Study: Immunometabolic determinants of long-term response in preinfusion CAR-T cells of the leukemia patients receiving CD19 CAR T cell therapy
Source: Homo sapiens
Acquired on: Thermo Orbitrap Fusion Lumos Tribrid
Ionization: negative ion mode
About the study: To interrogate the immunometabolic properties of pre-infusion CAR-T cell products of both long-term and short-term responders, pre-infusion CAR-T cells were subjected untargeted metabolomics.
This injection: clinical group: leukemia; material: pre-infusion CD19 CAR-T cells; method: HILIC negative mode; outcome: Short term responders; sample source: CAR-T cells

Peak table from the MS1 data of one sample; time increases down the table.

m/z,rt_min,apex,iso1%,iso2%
173.957,6.47,9.4e4,-,-
310.902,6.47,8.2e4,-,-
313.931,6.47,7.2e4,-,-
292.946,6.47,6.8e4,-,-
288.909,6.47,6.4e4,-,-
234.922,6.47,5.5e4,-,-
334.938,6.47,4.7e4,-,-
252.978,6.47,4.4e4,-,-
299.006,6.47,3.6e4,-,-
132.868,6.47,3.3e4,-,-
293.891,6.47,3.1e4,-,-
72.993,6.48,2.6e5,-,-
174.955,6.48,6.3e4,-,-
215.033,6.48,5.7e4,-,-
278.001,6.48,4.3e4,-,-
154.947,6.49,2.1e5,-,-
320.997,6.49,1.1e5,-,-
271.030,6.49,9.6e4,-,-
99.009,6.49,8.6e4,-,-
241.003,6.49,5.6e4,-,-
314.979,6.49,3.1e4,-,-
124.004,6.49,3.1e4,-,-
196.995,6.50,3.4e5,-,-
165.034,6.50,2.2e5,-,-
284.054,6.50,1.3e5,-,-
143.991,6.50,9.8e4,-,-
287.004,6.50,8.8e4,-,-
87.020,6.50,7.4e4,-,-
418.974,6.50,6.5e4,-,-
270.935,6.50,5.2e4,-,-
271.103,6.50,4.2e4,-,-
516.951,6.50,3.3e4,-,-
368.912,6.50,3.1e4,-,-
406.868,6.50,3.0e4,-,-
178.984,6.50,3.0e4,-,-
163.061,6.51,2.2e5,-,-
189.027,6.51,1.8e5,-,-
256.977,6.51,6.8e4,-,-
148.044,6.51,4.0e4,-,-
466.889,6.51,3.1e4,-,-
